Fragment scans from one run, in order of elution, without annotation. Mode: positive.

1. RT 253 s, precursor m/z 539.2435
[539.244,999]
[509.196,103]
[495.181,86]
[467.149,83]
[419.165,56]
[335.072,35]
[306.322,32]
[303.334,79]
[285.208,78]
[284.200,39]
[275.803,34]
[263.330,33]
[256.169,152]
[242.154,76]
[213.115,44]
[200.814,32]
[81.070,35]
[59.915,35]
[57.071,72]

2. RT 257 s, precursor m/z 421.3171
[376.259,999]
[303.319,52]
[302.185,100]
[234.222,111]
[219.106,160]
[216.226,41]
[209.129,51]
[188.071,67]
[146.061,50]
[73.990,46]
[57.071,75]
[55.905,42]

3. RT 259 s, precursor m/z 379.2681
[379.267,999]
[327.323,45]
[305.194,99]
[303.320,81]
[296.196,93]
[295.210,50]
[282.037,45]
[233.207,44]
[222.120,48]
[217.241,302]
[58.074,48]
[57.071,153]

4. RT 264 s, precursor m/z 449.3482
[449.349,23]
[376.259,999]
[358.249,11]
[302.186,77]
[293.186,46]
[292.202,30]
[275.175,13]
[209.128,28]
[74.097,934]
[57.071,116]

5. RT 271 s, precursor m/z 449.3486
[449.345,25]
[376.315,38]
[376.259,999]
[303.335,28]
[302.186,64]
[293.185,39]
[292.201,29]
[219.094,66]
[209.128,31]
[207.070,20]
[74.097,940]
[57.071,124]

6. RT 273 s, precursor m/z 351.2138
[351.214,999]
[333.202,135]
[265.227,53]
[219.114,53]
[219.090,199]
[190.218,46]
[144.081,75]
[93.918,55]
[53.074,44]

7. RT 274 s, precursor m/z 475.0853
[475.085,999]
[417.281,74]
[415.063,126]
[373.017,122]
[355.042,177]
[331.006,72]
[312.996,764]
[303.321,144]
[300.996,145]
[277.017,105]
[273.070,87]
[234.014,165]
[220.079,284]
[213.047,101]
[204.085,74]
[204.048,119]
[203.063,147]
[186.037,227]
[178.032,863]
[176.053,95]
[162.037,308]
[57.071,535]

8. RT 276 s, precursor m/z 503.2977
[503.296,999]
[418.090,55]
[303.348,103]
[303.312,104]
[299.060,61]
[167.056,61]
[73.048,54]
[55.924,55]

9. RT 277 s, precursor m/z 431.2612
[431.262,999]
[373.255,219]
[313.687,50]
[219.086,182]

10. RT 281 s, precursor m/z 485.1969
[485.197,999]
[441.845,36]
[401.793,47]
[383.129,66]
[377.982,42]
[365.118,422]
[336.076,35]
[335.072,57]
[321.055,48]
[309.056,61]
[303.335,70]
[293.023,43]
[231.162,244]
[217.251,53]
[217.226,175]
[202.157,54]
[202.123,658]
[188.107,293]
[57.071,70]

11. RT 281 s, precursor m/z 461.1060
[461.106,977]
[372.737,26]
[359.040,125]
[341.027,336]
[329.028,66]
[303.344,32]
[303.311,32]
[262.046,67]
[259.090,56]
[235.132,26]
[230.087,35]
[229.082,31]
[214.068,68]
[207.093,37]
[207.071,999]
[206.063,387]
[190.068,119]
[178.032,201]
[136.020,23]
[134.901,26]
[95.132,27]
[57.070,174]

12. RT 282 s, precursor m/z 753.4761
[753.476,999]
[303.337,67]
[216.996,146]
[216.968,176]
[113.059,34]
[70.921,38]
[67.025,37]

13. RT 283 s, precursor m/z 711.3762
[406.166,46]
[401.674,24]
[383.152,232]
[365.141,999]
[365.087,38]
[347.130,166]
[252.067,26]
[245.046,48]
[229.052,106]
[227.038,30]
[218.792,123]
[89.060,34]
[74.097,30]
[59.050,31]

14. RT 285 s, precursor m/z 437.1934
[437.191,999]
[419.239,122]
[401.227,58]
[303.335,44]
[303.120,66]
[174.987,24]
[156.145,23]
[147.180,25]
[146.929,25]
[119.086,27]
[56.921,23]

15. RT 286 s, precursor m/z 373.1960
[373.196,999]
[355.186,239]
[355.139,52]
[345.198,29]
[311.195,28]
[303.322,28]
[273.106,45]
[237.047,29]
[219.036,26]
[217.081,83]
[87.081,49]

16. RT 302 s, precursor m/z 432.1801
[417.155,383]
[406.274,79]
[390.131,192]
[375.109,321]
[303.330,156]
[298.107,90]
[285.099,319]
[284.163,125]
[227.057,213]
[217.273,543]
[206.024,75]
[189.867,81]
[163.039,999]
[103.055,79]

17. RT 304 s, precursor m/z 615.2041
[615.200,999]
[563.759,25]
[513.130,74]
[487.323,47]
[413.186,62]
[361.167,261]
[360.206,39]
[360.159,459]
[358.140,29]
[332.127,80]
[303.313,58]
[253.109,25]
[220.026,27]
[142.869,25]
[74.097,35]
[59.050,31]

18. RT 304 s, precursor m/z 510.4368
[463.937,53]
[439.296,64]
[303.348,111]
[303.314,95]
[212.204,50]
[74.097,999]
[57.071,162]

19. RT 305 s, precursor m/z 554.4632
[303.341,40]
[219.087,146]
[208.074,44]
[101.903,36]
[100.021,32]
[74.097,999]
[57.071,114]

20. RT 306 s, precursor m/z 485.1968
[485.197,999]
[441.839,53]
[383.126,57]
[365.120,371]
[335.069,60]
[321.054,58]
[309.055,84]
[303.335,56]
[295.040,69]
[231.162,315]
[229.210,44]
[219.100,111]
[219.075,80]
[202.157,50]
[202.123,643]
[188.107,282]
[69.955,41]
[57.070,88]

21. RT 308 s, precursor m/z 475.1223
[475.121,328]
[388.674,16]
[347.269,40]
[341.028,397]
[329.027,54]
[305.050,24]
[303.320,46]
[263.134,19]
[262.046,72]
[241.079,47]
[232.079,45]
[231.095,40]
[230.086,32]
[229.082,18]
[227.257,21]
[214.069,67]
[206.063,999]
[206.041,32]
[190.068,93]
[178.069,22]
[175.179,17]
[51.907,16]

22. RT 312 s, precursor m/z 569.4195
[303.338,146]
[88.124,46]
[75.100,138]
[74.097,999]
[57.071,82]
[52.076,45]

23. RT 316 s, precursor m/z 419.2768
[419.277,999]
[313.070,70]
[303.348,64]
[303.315,71]
[243.003,65]
[148.076,48]
[134.031,48]
[85.077,107]
[69.071,48]

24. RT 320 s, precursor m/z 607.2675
[607.270,111]
[590.276,28]
[481.163,779]
[453.204,43]
[453.131,999]
[435.118,33]
[397.399,23]
[351.063,43]
[303.989,21]
[219.095,61]
[133.086,32]
[59.050,45]
[50.903,20]

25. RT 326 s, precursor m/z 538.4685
[495.568,36]
[353.329,39]
[303.319,54]
[283.283,251]
[282.277,183]
[281.295,57]
[234.063,33]
[132.063,37]
[74.097,999]
[71.086,33]
[66.066,34]
[57.071,116]

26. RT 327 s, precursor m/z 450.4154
[407.446,232]
[377.262,494]
[303.315,542]
[77.051,164]
[74.097,999]
[52.928,133]

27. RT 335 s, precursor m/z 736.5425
[607.390,28]
[551.327,50]
[495.264,101]
[439.204,61]
[383.140,45]
[327.079,22]
[303.345,10]
[303.313,10]
[217.219,53]
[74.097,999]
[59.050,16]
[57.071,112]

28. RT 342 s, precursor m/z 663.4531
[607.392,78]
[551.427,12]
[551.328,364]
[495.266,999]
[439.203,623]
[383.141,486]
[327.123,11]
[327.078,397]
[307.109,17]
[251.047,32]
[217.082,44]
[147.117,21]
[91.055,11]
[74.097,11]
[57.071,211]
[55.031,15]
[55.028,38]

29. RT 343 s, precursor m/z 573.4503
[505.926,233]
[468.424,243]
[303.341,457]
[303.303,359]
[74.097,999]

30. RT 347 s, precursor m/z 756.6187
[509.120,57]
[303.331,132]
[189.001,56]
[107.845,54]
[74.097,999]
[57.071,124]

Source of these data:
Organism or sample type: Staphylococcus
Instrument: Q Exactive HF
Preparation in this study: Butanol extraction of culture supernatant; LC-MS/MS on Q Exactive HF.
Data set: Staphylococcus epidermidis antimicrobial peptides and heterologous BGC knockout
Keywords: Antimicrobial Peptides, Non-targeted Metabolomics
Repository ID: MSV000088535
